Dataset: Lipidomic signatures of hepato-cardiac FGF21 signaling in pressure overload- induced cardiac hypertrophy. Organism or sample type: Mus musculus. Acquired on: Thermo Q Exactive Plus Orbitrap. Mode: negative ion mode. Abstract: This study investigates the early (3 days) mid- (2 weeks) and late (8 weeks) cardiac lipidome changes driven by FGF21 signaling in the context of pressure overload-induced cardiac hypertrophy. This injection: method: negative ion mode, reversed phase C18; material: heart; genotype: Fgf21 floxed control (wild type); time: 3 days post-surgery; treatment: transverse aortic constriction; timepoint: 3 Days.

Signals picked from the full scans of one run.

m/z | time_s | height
201.9398 | 390 | 1.2e5
451.0393 | 390 | 8.7e4
597.0187 | 390 | 6.6e4
220.9837 | 390 | 6.5e4
920.4459 | 390 | 2.3e5
373.0112 | 390 | 1.3e5
273.0169 | 390 | 1.1e5
315.0077 | 390 | 9.6e4
788.5437 | 390 | 7.5e4
215.0130 | 390 | 6.6e4
385.0311 | 391 | 1.0e5
305.0232 | 391 | 9.4e4
511.0400 | 391 | 8.8e4
255.0260 | 391 | 8.4e4
539.0350 | 391 | 8.2e4
180.9907 | 391 | 7.8e4
497.0248 | 392 | 1.1e5
417.0173 | 392 | 9.8e4
525.0191 | 392 | 8.7e4
409.0306 | 392 | 8.5e4
643.0405 | 392 | 8.2e4
998.4914 | 392 | 2.1e5
791.5194 | 392 | 1.2e5
447.0277 | 392 | 1.1e5
186.9977 | 392 | 9.5e4
421.0121 | 392 | 8.7e4
593.0437 | 392 | 8.0e4
397.0312 | 392 | 7.6e4
605.0436 | 392 | 7.0e4
677.0260 | 392 | 6.7e4
525.0559 | 392 | 6.5e4
814.5611 | 393 | 2.9e5
720.4981 | 393 | 1.2e5
465.0181 | 393 | 1.1e5
176.9969 | 393 | 1.0e5
214.9930 | 393 | 9.6e4
212.9971 | 393 | 9.4e4
305.0032 | 393 | 7.5e4
217.0087 | 393 | 6.8e4
236.9953 | 393 | 6.7e4
449.0068 | 393 | 6.4e4
822.5670 | 394 | 2.1e5
241.0102 | 394 | 1.9e5
259.0008 | 394 | 1.3e5
200.9971 | 394 | 1.1e5
161.8927 | 394 | 9.9e4
340.8600 | 394 | 9.1e4
162.9975 | 394 | 8.6e4
158.8918 | 394 | 8.4e4
271.0012 | 394 | 8.3e4
641.0450 | 394 | 6.5e4
716.5036 | 394 | 1.7e5
337.0298 | 394 | 1.3e5
469.0296 | 394 | 1.2e5
192.9884 | 394 | 1.0e5
319.0024 | 394 | 9.8e4
365.0249 | 394 | 9.7e4
501.0365 | 394 | 9.6e4
423.0085 | 394 | 8.6e4
224.9952 | 394 | 7.8e4
595.0403 | 394 | 6.8e4
647.0530 | 394 | 6.4e4
356.9997 | 395 | 8.5e4
230.9877 | 395 | 8.5e4
277.0107 | 395 | 7.1e4
503.0337 | 395 | 6.9e4
778.5391 | 396 | 1.6e5
547.0218 | 396 | 9.5e4
427.0213 | 396 | 8.2e4
308.9982 | 396 | 8.1e4
633.0376 | 396 | 7.5e4
287.0126 | 396 | 6.9e4
1026.5079 | 396 | 1.9e5
991.5572 | 396 | 1.2e5
301.0118 | 396 | 8.7e4
485.0051 | 396 | 8.3e4
399.0269 | 396 | 7.7e4
601.0308 | 396 | 7.6e4
204.9885 | 396 | 7.5e4
541.0308 | 396 | 6.6e4
199.0014 | 396 | 6.6e4
579.0648 | 396 | 6.5e4
816.5555 | 397 | 2.4e5
187.9771 | 397 | 1.6e5
291.0074 | 397 | 1.5e5
405.0175 | 397 | 1.3e5
152.9956 | 397 | 1.3e5
746.5044 | 397 | 1.1e5
822.5309 | 397 | 9.7e4
499.0211 | 397 | 8.2e4
893.5670 | 397 | 7.8e4
673.0513 | 397 | 7.2e4
597.0561 | 397 | 6.8e4
813.5276 | 397 | 6.8e4
553.0311 | 397 | 6.7e4
760.5591 | 398 | 9.3e4
216.9922 | 398 | 8.6e4
401.0423 | 398 | 8.5e4
255.0062 | 398 | 8.4e4
249.0155 | 398 | 6.3e4
341.8578 | 398 | 1.0e5
195.0065 | 398 | 9.2e4
194.9876 | 398 | 7.9e4
168.9904 | 398 | 6.8e4
242.9885 | 398 | 6.8e4
591.0282 | 398 | 6.6e4
415.0217 | 399 | 1.3e5
866.5482 | 399 | 1.1e5
197.0022 | 399 | 9.9e4
383.0156 | 399 | 9.2e4
487.0207 | 399 | 9.0e4
1025.5074 | 400 | 2.5e5
990.5544 | 400 | 1.8e5
1024.5078 | 400 | 1.6e5
750.5094 | 400 | 1.1e5
342.8557 | 400 | 1.1e5
212.9101 | 400 | 1.0e5
222.9993 | 400 | 1.0e5
515.0516 | 400 | 7.2e4
523.0230 | 400 | 7.0e4
425.0257 | 400 | 6.7e4
521.0441 | 400 | 6.7e4
517.0313 | 400 | 6.4e4
259.0009 | 400 | 1.4e5
341.0043 | 400 | 1.4e5
159.9775 | 400 | 1.3e5
212.9973 | 400 | 1.1e5
401.0062 | 400 | 1.1e5
180.9883 | 400 | 9.2e4
353.0050 | 400 | 9.0e4
276.9916 | 400 | 8.9e4
944.5639 | 400 | 8.6e4
537.0180 | 400 | 7.5e4
395.0153 | 400 | 7.4e4
348.9934 | 400 | 7.1e4
169.0858 | 400 | 6.6e4
587.0153 | 400 | 6.4e4
844.5505 | 401 | 1.5e5
339.0087 | 401 | 1.1e5
226.9943 | 401 | 1.1e5
535.0222 | 401 | 9.2e4
515.0152 | 401 | 8.2e4
589.0320 | 401 | 7.7e4
331.0027 | 401 | 7.2e4
305.0033 | 401 | 7.0e4
581.0439 | 401 | 6.9e4
298.9962 | 401 | 6.8e4
367.0203 | 401 | 6.5e4
1027.5094 | 401 | 6.4e4
838.5410 | 402 | 2.1e5
543.0466 | 402 | 9.6e4
814.5405 | 402 | 7.9e4
427.0412 | 402 | 7.4e4
299.0153 | 402 | 7.2e4
619.0215 | 402 | 6.9e4
591.0479 | 402 | 6.6e4
202.9964 | 402 | 1.0e5
202.9928 | 402 | 1.0e5
871.4423 | 402 | 9.9e4
836.5808 | 402 | 7.6e4
185.0057 | 402 | 7.0e4
393.0195 | 402 | 6.9e4
745.5304 | 402 | 6.7e4
230.9879 | 403 | 9.8e4
303.0075 | 403 | 8.5e4
171.0063 | 403 | 8.2e4
224.9978 | 403 | 6.4e4
246.9998 | 404 | 1.3e5
431.0163 | 404 | 9.1e4
262.9950 | 404 | 8.6e4
773.5340 | 404 | 8.5e4
623.0535 | 404 | 7.8e4
453.0183 | 404 | 7.8e4
555.0291 | 404 | 7.7e4
575.0527 | 404 | 6.9e4
655.0607 | 404 | 6.6e4
411.0102 | 404 | 6.5e4
252.9905 | 404 | 9.6e4
659.5144 | 404 | 8.1e4
873.5508 | 404 | 7.5e4
557.0254 | 404 | 6.6e4
231.9312 | 405 | 2.6e5
283.0012 | 405 | 1.2e5
265.0106 | 405 | 1.0e5
170.9899 | 405 | 9.4e4
856.5116 | 405 | 9.1e4
245.0040 | 405 | 9.0e4
363.0293 | 405 | 8.5e4
519.0270 | 405 | 8.2e4
627.0296 | 405 | 7.5e4
555.0470 | 405 | 6.9e4
403.0218 | 405 | 6.7e4
759.5190 | 406 | 3.2e5
201.8581 | 406 | 1.2e5
473.2829 | 406 | 1.1e5
529.0308 | 406 | 9.4e4
890.4652 | 406 | 9.4e4
399.0104 | 406 | 8.9e4
639.0289 | 406 | 8.3e4
859.4441 | 406 | 8.0e4
182.9863 | 406 | 7.7e4
395.0353 | 406 | 7.6e4
154.9912 | 406 | 6.9e4
930.4604 | 406 | 6.8e4
790.7018 | 407 | 1.3e5
200.1184 | 407 | 1.2e5
311.1691 | 407 | 1.1e5
734.5050 | 407 | 1.1e5
230.9880 | 407 | 8.7e4
789.6963 | 407 | 6.9e4
260.9993 | 407 | 6.8e4
792.5458 | 407 | 6.5e4
569.0240 | 407 | 6.5e4
683.0345 | 407 | 6.4e4
258.9007 | 407 | 1.3e5
234.9996 | 407 | 9.4e4
208.9835 | 407 | 6.9e4
321.0182 | 407 | 6.9e4
531.0101 | 407 | 6.6e4
810.5670 | 408 | 2.4e5
325.1848 | 408 | 1.6e5
577.0319 | 408 | 7.8e4
187.1060 | 408 | 7.4e4
332.9987 | 408 | 7.1e4
651.0484 | 409 | 8.1e4
451.0027 | 409 | 8.0e4
409.0141 | 409 | 6.7e4
152.9956 | 410 | 9.1e4
252.9940 | 410 | 8.1e4
475.0221 | 410 | 7.0e4
445.0318 | 411 | 1.3e5
245.0041 | 411 | 1.0e5
781.5224 | 411 | 9.6e4
791.7077 | 411 | 8.8e4
830.4966 | 411 | 1.1e5
331.0227 | 411 | 9.4e4
607.0226 | 411 | 6.8e4
860.5457 | 412 | 1.4e5
238.9946 | 412 | 8.2e4
976.4924 | 413 | 1.4e5
449.0067 | 413 | 9.7e4
719.0545 | 413 | 8.8e4
609.0382 | 414 | 1.5e5
637.0325 | 414 | 8.2e4
663.0482 | 414 | 7.3e4
910.4391 | 414 | 2.1e5
369.0000 | 414 | 1.1e5
689.0471 | 414 | 8.6e4
780.5183 | 415 | 2.0e5
975.4898 | 416 | 1.9e5
545.0258 | 416 | 1.3e5
573.0210 | 416 | 8.8e4
761.8150 | 416 | 1.4e5
796.5289 | 417 | 1.7e5
317.0066 | 417 | 1.7e5
763.1986 | 417 | 1.5e5
233.1542 | 417 | 1.4e5
806.5352 | 418 | 3.0e5
381.0199 | 418 | 1.2e5
463.0228 | 418 | 1.1e5
377.0080 | 418 | 1.1e5
493.0314 | 418 | 7.8e4
860.4395 | 419 | 3.2e5
250.9947 | 419 | 1.5e5
240.9910 | 419 | 6.6e4
830.4967 | 419 | 1.3e5
445.0320 | 419 | 1.0e5
267.0099 | 420 | 1.2e5
547.0217 | 420 | 1.2e5
152.9956 | 420 | 9.6e4
455.0143 | 420 | 8.8e4
367.0036 | 420 | 8.7e4
631.0412 | 420 | 7.2e4
315.0082 | 420 | 7.0e4
571.0412 | 420 | 6.8e4
481.0128 | 421 | 1.1e5
723.5097 | 421 | 1.0e5
284.9982 | 421 | 8.1e4
162.8922 | 421 | 7.4e4
523.0598 | 421 | 7.1e4
760.5175 | 422 | 1.2e5
235.0030 | 422 | 9.3e4
563.0163 | 422 | 8.1e4
681.0394 | 422 | 8.0e4
818.5351 | 422 | 2.8e5
771.5167 | 422 | 1.5e5
739.0608 | 422 | 9.3e4
187.9407 | 422 | 8.2e4
593.0436 | 422 | 8.1e4
417.0007 | 422 | 7.4e4
643.0414 | 422 | 6.7e4
792.5551 | 423 | 2.7e5
509.0438 | 423 | 1.5e5
349.0134 | 423 | 1.3e5
541.0315 | 423 | 1.2e5
369.0364 | 423 | 9.2e4
200.1184 | 423 | 9.0e4
339.0081 | 423 | 8.6e4
229.0089 | 423 | 8.0e4
473.2826 | 423 | 7.9e4
427.0217 | 423 | 7.9e4
591.0481 | 423 | 7.9e4
214.9930 | 423 | 7.8e4
206.9877 | 423 | 7.3e4
565.0336 | 423 | 7.0e4
580.4952 | 424 | 3.0e5
821.4277 | 424 | 1.3e5
1001.5063 | 424 | 1.1e5
527.0354 | 424 | 1.0e5
846.4383 | 424 | 9.6e4
419.0332 | 424 | 9.6e4
449.0069 | 424 | 9.3e4
249.0189 | 424 | 9.3e4
465.0181 | 424 | 9.2e4
234.9831 | 424 | 8.3e4
609.0389 | 424 | 8.1e4
488.9999 | 424 | 7.0e4
257.0051 | 424 | 6.8e4
393.0202 | 424 | 6.5e4
579.0286 | 424 | 6.4e4
413.0259 | 424 | 1.2e5
197.0020 | 424 | 1.0e5
539.0350 | 424 | 1.0e5
437.0236 | 424 | 1.0e5
283.0012 | 424 | 9.8e4
186.9977 | 424 | 9.2e4
513.0197 | 424 | 9.0e4
475.0220 | 424 | 8.7e4
697.0498 | 424 | 7.4e4
187.0965 | 424 | 7.3e4
281.0051 | 424 | 7.2e4
212.9973 | 425 | 1.1e5
323.0138 | 425 | 1.1e5
519.0273 | 425 | 9.8e4
565.0487 | 425 | 9.8e4
183.0064 | 425 | 9.2e4
477.0183 | 425 | 9.0e4
625.0498 | 425 | 8.3e4
335.0143 | 425 | 7.8e4
553.0130 | 425 | 7.0e4
535.0225 | 426 | 9.8e4
247.0032 | 426 | 9.8e4
447.0280 | 426 | 9.7e4
939.4561 | 426 | 8.5e4
525.0194 | 426 | 6.6e4
886.4550 | 427 | 2.4e5
633.0374 | 427 | 1.2e5
258.9007 | 427 | 1.0e5
321.0186 | 427 | 7.0e4
573.0205 | 427 | 6.7e4
787.7972 | 428 | 1.3e5
934.4165 | 428 | 8.4e4
842.5488 | 428 | 7.9e4
429.0188 | 428 | 7.7e4
447.0098 | 428 | 6.6e4
744.5643 | 428 | 2.8e5
373.0117 | 428 | 1.3e5
387.0272 | 428 | 9.8e4
527.0151 | 428 | 8.7e4
938.4557 | 429 | 2.5e5
160.8914 | 429 | 7.9e4
936.4556 | 430 | 1.8e5
365.0244 | 430 | 1.1e5
775.5424 | 430 | 9.5e4
491.0174 | 430 | 7.9e4
856.5112 | 430 | 2.0e5
477.0380 | 430 | 1.0e5
285.0006 | 431 | 7.5e4
327.2334 | 431 | 7.4e4
793.5389 | 432 | 1.8e5
299.0162 | 432 | 1.1e5
545.0257 | 432 | 1.0e5
152.9951 | 432 | 7.5e4
806.5733 | 432 | 2.7e5
159.9775 | 432 | 1.8e5
252.9940 | 432 | 1.2e5
744.5468 | 432 | 1.1e5
415.0217 | 432 | 1.0e5
743.5300 | 433 | 3.0e5
641.0439 | 433 | 9.1e4
948.5435 | 434 | 1.5e5
983.4954 | 434 | 1.4e5
625.0501 | 434 | 9.7e4
317.0065 | 434 | 8.7e4
185.0021 | 434 | 8.0e4
399.0103 | 434 | 7.3e4
233.1543 | 434 | 9.6e4
483.0090 | 434 | 8.4e4
633.0373 | 435 | 8.6e4
565.0489 | 435 | 8.2e4
417.0009 | 435 | 6.7e4
152.9954 | 436 | 1.2e5
756.5190 | 436 | 1.1e5
949.5457 | 436 | 1.2e5
609.0386 | 436 | 7.8e4
869.5384 | 436 | 7.3e4
573.0372 | 436 | 6.9e4
916.5389 | 437 | 2.4e5
249.0190 | 437 | 6.6e4
200.9972 | 437 | 1.4e5
